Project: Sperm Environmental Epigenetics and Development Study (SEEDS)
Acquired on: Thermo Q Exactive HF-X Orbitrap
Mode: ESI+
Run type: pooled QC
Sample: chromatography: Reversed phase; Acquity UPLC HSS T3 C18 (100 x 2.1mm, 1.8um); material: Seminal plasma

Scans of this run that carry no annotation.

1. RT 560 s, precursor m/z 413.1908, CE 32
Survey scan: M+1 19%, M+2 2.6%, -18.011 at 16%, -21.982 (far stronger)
413.1900 (Intensität 100)
395.1815 (Intensität 59)
377.1721 (Intensität 10)
297.1074 (Intensität 4)
171.0390 (Intensität 3)
373.1990 (Intensität 3)

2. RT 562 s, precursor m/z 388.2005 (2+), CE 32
388.1960 (Intensität 100)
407.1735 (Intensität 86)
371.1737 (Intensität 64)
370.1171 (Intensität 20)
315.1970 (Intensität 19)
344.2245 (Intensität 17)
390.1648 (Intensität 17)
397.8615 (Intensität 16)
412.6206 (Intensität 15)
129.2494 (Intensität 13)
375.1801 (Intensität 13)

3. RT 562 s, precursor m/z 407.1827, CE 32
389.1627 (Intensität 100)
371.1526 (Intensität 41)
353.1414 (Intensität 13)
319.1594 (Intensität 12)
221.0466 (Intensität 9)
301.1516 (Intensität 9)
247.0634 (Intensität 8)
345.1339 (Intensität 8)
327.1244 (Intensität 7)
245.0850 (Intensität 6)
263.0950 (Intensität 6)
165.0219 (Intensität 5)
179.0390 (Intensität 5)
265.0741 (Intensität 5)
239.0593 (Intensität 5)
56.9648 (Intensität 4)
183.0324 (Intensität 4)
223.0632 (Intensität 4)
197.0484 (Intensität 3)

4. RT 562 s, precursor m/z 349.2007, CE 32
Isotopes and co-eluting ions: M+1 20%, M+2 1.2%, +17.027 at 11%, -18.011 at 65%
313.1796 (Intensität 100)
331.1903 (Intensität 73)
261.1860 (Intensität 56)
295.1695 (Intensität 55)
287.1621 (Intensität 28)
277.1575 (Intensität 27)
237.1273 (Intensität 26)
131.0852 (Intensität 25)
183.1173 (Intensität 25)
259.1711 (Intensität 25)
255.1401 (Intensität 24)
119.0852 (Intensität 24)
145.1016 (Intensität 22)
157.1011 (Intensität 22)
169.1011 (Intensität 21)
85.0650 (Intensität 20)
81.0699 (Intensität 19)
209.1329 (Intensität 19)
225.1664 (Intensität 19)
105.0701 (Intensität 19)
79.0542 (Intensität 18)
143.0856 (Intensität 18)
241.1577 (Intensität 18)
185.0968 (Intensität 18)
271.1682 (Intensität 18)
201.1284 (Intensität 17)
305.1761 (Intensität 17)
285.1833 (Intensität 17)
215.1079 (Intensität 17)
159.1179 (Intensität 17)
253.1598 (Intensität 16)
93.0702 (Intensität 16)
243.1756 (Intensität 16)
269.1546 (Intensität 16)
155.0861 (Intensität 16)
161.0974 (Intensität 15)

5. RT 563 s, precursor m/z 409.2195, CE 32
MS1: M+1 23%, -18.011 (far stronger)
409.2172 (Intensität 100)
391.1797 (Intensität 22)
347.1523 (Intensität 14)
373.1675 (Intensität 9)
355.1581 (Intensität 4)
363.1483 (Intensität 3)
329.1445 (Intensität 3)
365.1510 (Intensität 2)
339.1479 (Intensität 2)
233.1515 (Intensität 2)
321.1378 (Intensität 2)
315.1228 (Intensität 1)
271.1049 (Intensität 1)
193.0486 (Intensität 1)

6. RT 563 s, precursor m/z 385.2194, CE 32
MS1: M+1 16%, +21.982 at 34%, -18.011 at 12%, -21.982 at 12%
385.2198 (Intensität 100)
302.7853 (Intensität 1)

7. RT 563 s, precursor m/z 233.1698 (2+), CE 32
224.1648 (Intensität 100)
201.0461 (Intensität 84)
173.0487 (Intensität 59)
219.0228 (Intensität 43)
210.1669 (Intensität 30)
224.6666 (Intensität 26)
155.0384 (Intensität 26)
215.1593 (Intensität 23)
205.0099 (Intensität 19)
84.9600 (Intensität 14)
189.0170 (Intensität 12)
99.0801 (Intensität 12)
167.1118 (Intensität 11)
84.0807 (Intensität 11)
187.0023 (Intensität 9)
215.1058 (Intensität 9)
191.0605 (Intensität 9)
187.1141 (Intensität 7)
173.1331 (Intensität 7)
215.6624 (Intensität 7)
153.1158 (Intensität 7)
171.0064 (Intensität 7)
183.0337 (Intensität 7)
220.9966 (Intensität 6)
135.0447 (Intensität 6)
119.0858 (Intensität 6)
174.1226 (Intensität 6)
201.1631 (Intensität 6)
145.1014 (Intensität 6)
210.6691 (Intensität 6)
83.0858 (Intensität 5)
105.0707 (Intensität 5)
121.1014 (Intensität 5)
55.0544 (Intensität 4)
159.1175 (Intensität 4)
100.9910 (Intensität 4)

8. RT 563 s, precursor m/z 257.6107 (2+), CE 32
242.9292 (Intensität 100)
229.0759 (Intensität 56)
244.0506 (Intensität 42)
224.9166 (Intensität 32)
188.0963 (Intensität 26)
243.0511 (Intensität 23)
55.9348 (Intensität 18)
197.1342 (Intensität 18)
216.9143 (Intensität 17)
90.9481 (Intensität 17)
84.9596 (Intensität 17)
197.0969 (Intensität 15)
72.9376 (Intensität 15)
104.1070 (Intensität 14)
169.1021 (Intensität 14)
227.4544 (Intensität 14)
229.9293 (Intensität 14)
179.0894 (Intensität 14)
239.1427 (Intensität 13)
243.9296 (Intensität 13)
276.0650 (Intensität 13)
183.9130 (Intensität 12)
211.0635 (Intensität 12)
198.9029 (Intensität 11)
214.9344 (Intensität 11)
200.9171 (Intensität 10)
171.1182 (Intensität 10)
226.0371 (Intensität 10)
129.0706 (Intensität 10)
102.9483 (Intensität 10)
210.9520 (Intensität 10)
260.9410 (Intensität 9)
182.9081 (Intensität 9)
128.9637 (Intensität 9)
143.0856 (Intensität 9)
186.9396 (Intensität 9)

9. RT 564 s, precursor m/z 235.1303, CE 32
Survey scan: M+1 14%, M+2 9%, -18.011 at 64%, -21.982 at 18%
235.1324 (Intensität 100)
217.1205 (Intensität 5)
193.0994 (Intensität 5)
179.0834 (Intensität 4)
207.1156 (Intensität 4)
84.9594 (Intensität 4)
175.1107 (Intensität 4)
189.1256 (Intensität 3)
188.9698 (Intensität 3)
189.0454 (Intensität 2)
193.0031 (Intensität 2)
105.0707 (Intensität 2)
163.0263 (Intensität 2)
199.1123 (Intensität 2)
171.1159 (Intensität 2)
130.9784 (Intensität 2)
119.0847 (Intensität 2)
149.0961 (Intensität 2)
133.0635 (Intensität 2)
202.9790 (Intensität 2)

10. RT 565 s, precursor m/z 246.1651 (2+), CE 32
183.9121 (Intensität 100)
217.9540 (Intensität 49)
199.9441 (Intensität 39)
213.9590 (Intensität 37)
201.9230 (Intensität 24)
231.9699 (Intensität 23)
203.9378 (Intensität 15)
185.9275 (Intensität 14)
187.1155 (Intensität 12)
114.1020 (Intensität 11)
168.9250 (Intensität 9)
196.1208 (Intensität 8)
83.0853 (Intensität 8)
165.9023 (Intensität 7)
167.9167 (Intensität 6)
162.1286 (Intensität 5)
288.1964 (Intensität 5)
55.0546 (Intensität 5)
181.9319 (Intensität 4)
219.9345 (Intensität 3)
232.0190 (Intensität 3)
55.9347 (Intensität 3)

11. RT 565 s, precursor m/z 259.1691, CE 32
245.0469 (Intensität 100)
259.1711 (Intensität 74)
227.0353 (Intensität 19)
131.0861 (Intensität 12)
199.1509 (Intensität 10)
145.1022 (Intensität 10)
241.1628 (Intensität 9)
213.9628 (Intensität 9)
223.1515 (Intensität 9)
212.9483 (Intensität 8)
243.0352 (Intensität 8)
218.8716 (Intensität 8)
203.9410 (Intensität 8)
117.0707 (Intensität 8)
84.9601 (Intensität 7)
143.0877 (Intensität 7)
201.1306 (Intensität 7)
244.9319 (Intensität 7)
157.1042 (Intensität 6)
185.9302 (Intensität 6)
119.0866 (Intensität 6)
168.9261 (Intensität 6)
179.0181 (Intensität 6)
231.9726 (Intensität 5)
225.0233 (Intensität 5)
72.9376 (Intensität 5)
183.1166 (Intensität 5)
129.0712 (Intensität 5)
144.9586 (Intensität 5)
147.0812 (Intensität 5)
155.0863 (Intensität 5)
161.0960 (Intensität 4)
105.0708 (Intensität 4)
164.9020 (Intensität 4)
199.1121 (Intensität 4)
159.1174 (Intensität 4)

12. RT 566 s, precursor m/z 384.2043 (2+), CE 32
384.2035 (Intensität 100)
212.1644 (Intensität 8)
745.4221 (Intensität 6)
230.1755 (Intensität 6)
225.1487 (Intensität 5)
366.1681 (Intensität 5)
194.1534 (Intensität 4)
323.1252 (Intensität 4)
746.4253 (Intensität 2)
341.1353 (Intensität 1)
155.0114 (Intensität 1)
96.0443 (Intensität 1)
96.0568 (Intensität 1)
310.1420 (Intensität 1)
329.6158 (Intensität 1)
152.0430 (Intensität 1)
424.6418 (Intensität 1)
663.3179 (Intensität 1)

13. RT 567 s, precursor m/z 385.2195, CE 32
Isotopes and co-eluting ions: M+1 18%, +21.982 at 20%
385.2194 (Intensität 100)
384.7063 (Intensität 7)

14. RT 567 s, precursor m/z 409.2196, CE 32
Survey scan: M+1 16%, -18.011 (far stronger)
409.2229 (Intensität 100)
391.1749 (Intensität 10)
347.1514 (Intensität 4)
373.1647 (Intensität 4)
187.0061 (Intensität 2)
283.0612 (Intensität 1)
355.1515 (Intensität 1)
377.1247 (Intensität 1)
205.0174 (Intensität 1)
267.0772 (Intensität 1)
395.1341 (Intensität 1)
285.0866 (Intensität 1)
321.1505 (Intensität 1)
359.1187 (Intensität 1)
132.9945 (Intensität 1)
266.0785 (Intensität 1)
241.0607 (Intensität 1)
201.0221 (Intensität 1)
339.1543 (Intensität 1)

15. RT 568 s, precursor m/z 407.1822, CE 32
389.1627 (Intensität 100)
371.1529 (Intensität 38)
265.0748 (Intensität 26)
221.0489 (Intensität 16)
146.0969 (Intensität 16)
283.0851 (Intensität 13)
319.1557 (Intensität 13)
260.1855 (Intensität 11)
263.0963 (Intensität 11)
147.0998 (Intensität 10)
247.0647 (Intensität 9)
165.0235 (Intensität 9)
375.2142 (Intensität 8)
239.0574 (Intensität 8)
181.0174 (Intensität 8)
245.0858 (Intensität 7)
261.0798 (Intensität 7)
259.1795 (Intensität 6)
185.0110 (Intensität 5)
183.0325 (Intensität 5)
345.1677 (Intensität 5)
288.1821 (Intensität 4)
193.0182 (Intensität 4)
112.1115 (Intensität 4)
353.1415 (Intensität 4)
199.0277 (Intensität 4)
219.0704 (Intensität 4)
113.1149 (Intensität 4)
207.0698 (Intensität 4)
302.8084 (Intensität 4)
223.0649 (Intensität 4)
56.9658 (Intensität 4)
179.0407 (Intensität 3)
337.1264 (Intensität 3)
210.8842 (Intensität 3)

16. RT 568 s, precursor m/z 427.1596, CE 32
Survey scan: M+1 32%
409.1345 (Intensität 100)
395.1306 (Intensität 71)
187.0060 (Intensität 26)
413.1441 (Intensität 25)
359.1094 (Intensität 22)
377.1177 (Intensität 21)
283.0648 (Intensität 20)
341.1015 (Intensität 11)
227.0593 (Intensität 9)
351.1132 (Intensität 9)
391.1350 (Intensität 9)
205.0192 (Intensität 9)
355.0963 (Intensität 8)
281.0618 (Intensität 8)
171.8540 (Intensität 7)
287.0762 (Intensität 7)

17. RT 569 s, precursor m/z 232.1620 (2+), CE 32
173.1122 (Intensität 100)
83.0856 (Intensität 90)
84.0805 (Intensität 66)
55.0545 (Intensität 63)
363.2268 (Intensität 47)
182.1173 (Intensität 39)
183.9123 (Intensität 35)
234.1496 (Intensität 35)
319.2377 (Intensität 27)
201.0470 (Intensität 25)
214.1544 (Intensität 24)
143.0692 (Intensität 21)
173.6146 (Intensität 20)
217.9519 (Intensität 19)
131.0852 (Intensität 19)
173.0484 (Intensität 17)
81.0699 (Intensität 15)
85.0280 (Intensität 15)
86.0963 (Intensität 14)
328.1908 (Intensität 10)
174.1286 (Intensität 10)
223.1546 (Intensität 10)
364.2308 (Intensität 10)
109.0649 (Intensität 10)
219.0239 (Intensität 9)
205.0114 (Intensität 9)
346.2014 (Intensität 9)
199.9438 (Intensität 9)
84.9598 (Intensität 8)
155.0383 (Intensität 8)
182.6179 (Intensität 8)
213.9610 (Intensität 8)
108.0815 (Intensität 7)
237.1593 (Intensität 7)
345.2176 (Intensität 7)
159.1161 (Intensität 7)

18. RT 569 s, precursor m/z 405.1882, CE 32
387.1392 (Intensität 100)
335.1174 (Intensität 65)
317.1048 (Intensität 46)
369.1255 (Intensität 36)
373.1978 (Intensität 25)
278.0536 (Intensität 12)
279.0685 (Intensität 11)
361.1036 (Intensität 11)
343.0909 (Intensität 11)
277.0519 (Intensität 10)
265.0726 (Intensität 8)
221.0512 (Intensität 8)
72.9373 (Intensität 8)
261.0697 (Intensität 6)
303.1537 (Intensität 6)
239.0521 (Intensität 5)
299.0904 (Intensität 5)
247.0616 (Intensität 4)
56.9650 (Intensität 4)
55.9342 (Intensität 4)
183.0323 (Intensität 4)
283.0832 (Intensität 4)
223.0638 (Intensität 3)
185.0124 (Intensität 3)
259.0406 (Intensität 3)
70.9576 (Intensität 3)
199.0267 (Intensität 3)
351.1107 (Intensität 3)
297.0966 (Intensität 3)
260.0453 (Intensität 3)
295.0627 (Intensität 3)
296.0674 (Intensität 3)
209.0489 (Intensität 3)
191.0366 (Intensität 3)

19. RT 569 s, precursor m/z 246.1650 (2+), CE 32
183.9124 (Intensität 100)
217.9545 (Intensität 50)
213.9595 (Intensität 37)
199.9432 (Intensität 34)
231.9696 (Intensität 25)
114.1027 (Intensität 24)
201.9226 (Intensität 23)
196.1210 (Intensität 23)
203.9374 (Intensität 17)
187.1153 (Intensität 17)
83.0855 (Intensität 14)
185.9286 (Intensität 11)
55.0544 (Intensität 9)
162.1296 (Intensität 8)
288.1974 (Intensität 8)
81.0701 (Intensität 7)
168.9259 (Intensität 6)
347.2443 (Intensität 6)
145.0874 (Intensität 5)
165.9017 (Intensität 5)
237.1606 (Intensität 5)
196.6245 (Intensität 5)
167.9162 (Intensität 4)
187.6161 (Intensität 4)
228.1851 (Intensität 4)
186.9348 (Intensität 4)

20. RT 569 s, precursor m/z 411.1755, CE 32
393.1632 (Intensität 100)
375.1536 (Intensität 29)
297.1094 (Intensität 4)
269.0678 (Intensität 3)
171.0393 (Intensität 3)

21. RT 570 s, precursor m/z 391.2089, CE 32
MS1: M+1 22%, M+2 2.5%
391.2091 (Intensität 100)
373.1983 (Intensität 5)

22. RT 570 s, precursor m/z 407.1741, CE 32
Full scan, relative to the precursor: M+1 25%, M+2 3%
407.1742 (Intensität 100)
389.1633 (Intensität 35)
371.1528 (Intensität 14)
265.0744 (Intensität 7)
221.0477 (Intensität 6)
263.0973 (Intensität 4)
181.0176 (Intensität 4)
319.1606 (Intensität 4)
247.0641 (Intensität 4)
165.0230 (Intensität 4)
245.0871 (Intensität 3)
353.1428 (Intensität 3)
239.0596 (Intensität 3)
301.1523 (Intensität 3)
283.0831 (Intensität 3)
327.1348 (Intensität 2)
345.1497 (Intensität 2)
183.0332 (Intensität 2)
199.0284 (Intensität 2)
219.0704 (Intensität 2)
261.0801 (Intensität 2)
179.0371 (Intensität 2)
193.0174 (Intensität 2)
223.0649 (Intensität 2)
56.9650 (Intensität 2)
167.0382 (Intensität 1)
222.0574 (Intensität 1)
185.0116 (Intensität 1)
205.0551 (Intensität 1)
237.0830 (Intensität 1)

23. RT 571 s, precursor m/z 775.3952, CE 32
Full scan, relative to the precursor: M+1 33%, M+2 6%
407.1742 (Intensität 100)
389.1636 (Intensität 20)
371.1530 (Intensität 8)
265.0744 (Intensität 4)

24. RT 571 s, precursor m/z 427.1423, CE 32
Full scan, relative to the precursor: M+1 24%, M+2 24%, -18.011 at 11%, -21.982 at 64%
409.1330 (Intensität 100)
395.1330 (Intensität 89)
187.0064 (Intensität 33)
427.1372 (Intensität 32)
377.1169 (Intensität 21)
351.1054 (Intensität 20)
283.0650 (Intensität 17)
413.1458 (Intensität 17)
391.1237 (Intensität 16)
341.1037 (Intensität 15)
359.1089 (Intensität 14)
205.0177 (Intensität 14)
132.9959 (Intensität 13)
323.1010 (Intensität 10)
333.0945 (Intensität 9)
191.0015 (Intensität 9)
175.0072 (Intensität 9)
142.9794 (Intensität 8)
407.1227 (Intensität 8)
189.0224 (Intensität 7)
156.9958 (Intensität 6)
309.0808 (Intensität 6)
281.0533 (Intensität 6)
172.9910 (Intensität 6)
176.9855 (Intensität 6)
369.1174 (Intensität 6)
159.0116 (Intensität 6)
184.9904 (Intensität 6)
201.0217 (Intensität 6)
382.2465 (Intensität 6)
144.9957 (Intensität 5)
171.0112 (Intensität 5)
225.0221 (Intensität 5)
327.0841 (Intensität 5)
209.0274 (Intensität 5)
168.9963 (Intensität 5)

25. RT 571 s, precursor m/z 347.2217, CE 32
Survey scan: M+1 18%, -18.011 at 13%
347.2247 (Intensität 100)
81.0700 (Intensität 55)
99.0805 (Intensität 45)
315.1953 (Intensität 23)
297.1851 (Intensität 21)
329.2141 (Intensität 12)
143.0854 (Intensität 10)
135.0806 (Intensität 10)
131.0855 (Intensität 9)
85.0649 (Intensität 9)
257.1533 (Intensität 9)
147.0807 (Intensität 9)
109.0650 (Intensität 8)
129.0705 (Intensität 8)
161.0959 (Intensität 8)
157.1017 (Intensität 7)
155.0853 (Intensität 7)
221.1585 (Intensität 7)
185.0974 (Intensität 7)
173.0975 (Intensität 7)
145.1012 (Intensität 7)
235.1336 (Intensität 7)
79.0544 (Intensität 7)
195.1170 (Intensität 7)
279.1751 (Intensität 6)
159.0818 (Intensität 6)
171.1185 (Intensität 6)
105.0700 (Intensität 6)
169.1013 (Intensität 5)
199.1118 (Intensität 5)
187.1118 (Intensität 5)
121.0649 (Intensität 5)
213.1273 (Intensität 5)
181.1008 (Intensität 5)
175.1134 (Intensität 5)
97.0647 (Intensität 5)

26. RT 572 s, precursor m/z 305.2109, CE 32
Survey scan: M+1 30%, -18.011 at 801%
287.2015 (Intensität 100)
247.1699 (Intensität 44)
269.1909 (Intensität 42)
145.1015 (Intensität 39)
196.9897 (Intensität 32)
119.0858 (Intensität 29)
159.1170 (Intensität 28)
133.1015 (Intensität 26)
131.0860 (Intensität 26)
81.0700 (Intensität 25)
245.1928 (Intensität 24)
185.1316 (Intensität 24)
95.0856 (Intensität 21)
105.0703 (Intensität 20)
251.1810 (Intensität 19)
149.0961 (Intensität 19)
157.1017 (Intensität 18)
171.1164 (Intensität 17)
93.0700 (Intensität 17)
147.1171 (Intensität 16)
203.1434 (Intensität 15)
211.1491 (Intensität 15)
121.1018 (Intensität 14)
173.1328 (Intensität 14)
175.1118 (Intensität 13)
85.0648 (Intensität 12)
161.1322 (Intensität 12)
117.0702 (Intensität 12)
91.0542 (Intensität 12)
143.0856 (Intensität 12)
183.1176 (Intensität 12)
227.1822 (Intensität 11)
161.0961 (Intensität 11)
191.1065 (Intensität 11)
107.0857 (Intensität 11)
169.1012 (Intensität 10)

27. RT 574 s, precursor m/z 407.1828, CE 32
389.1636 (Intensität 100)
371.1533 (Intensität 41)
265.0755 (Intensität 20)
221.0478 (Intensität 16)
263.0978 (Intensität 11)
165.0227 (Intensität 11)
319.1588 (Intensität 11)
181.0175 (Intensität 10)
247.0645 (Intensität 10)
245.0867 (Intensität 10)
301.1523 (Intensität 9)
283.0849 (Intensität 8)
353.1431 (Intensität 8)
345.1336 (Intensität 8)
327.1353 (Intensität 7)
239.0579 (Intensität 7)
199.0280 (Intensität 6)
179.0372 (Intensität 5)
223.0647 (Intensität 5)
56.9653 (Intensität 5)
219.0699 (Intensität 4)
193.0177 (Intensität 4)
183.0330 (Intensität 4)
261.0804 (Intensität 4)
207.0711 (Intensität 3)

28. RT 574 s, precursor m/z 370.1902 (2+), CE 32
389.1635 (Intensität 100)
390.1651 (Intensität 12)
407.1712 (Intensität 12)
95.0863 (Intensität 10)
387.1493 (Intensität 10)
315.1963 (Intensität 10)
297.1860 (Intensität 9)
93.0698 (Intensität 8)
147.1171 (Intensität 7)
161.1333 (Intensität 7)
279.1731 (Intensität 7)
302.7958 (Intensität 7)
81.0695 (Intensität 6)
79.0543 (Intensität 6)
105.0699 (Intensität 6)
319.1556 (Intensität 6)
135.1171 (Intensität 6)
301.1398 (Intensität 5)
352.1786 (Intensität 5)
333.2037 (Intensität 5)
107.0864 (Intensität 5)
149.1320 (Intensität 5)
85.0648 (Intensität 4)
121.1012 (Intensität 4)
211.5375 (Intensität 4)
175.1478 (Intensität 4)
133.1011 (Intensität 4)
372.1554 (Intensität 4)
158.3952 (Intensität 4)
118.1782 (Intensität 4)
261.1844 (Intensität 4)
113.3103 (Intensität 4)

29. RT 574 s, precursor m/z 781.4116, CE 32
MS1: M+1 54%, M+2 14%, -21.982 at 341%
413.1899 (Intensität 100)
395.1835 (Intensität 45)
409.1901 (Intensität 34)
410.1924 (Intensität 29)
411.1825 (Intensität 25)
377.1756 (Intensität 11)
393.1693 (Intensität 9)
391.1805 (Intensität 8)
392.1807 (Intensität 6)
412.1930 (Intensität 6)
375.1676 (Intensität 5)
373.1700 (Intensität 4)
415.2033 (Intensität 4)
408.1794 (Intensität 3)
374.1736 (Intensität 3)

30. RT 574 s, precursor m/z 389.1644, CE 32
371.1830 (Intensität 100)
375.1749 (Intensität 28)
301.1402 (Intensität 16)
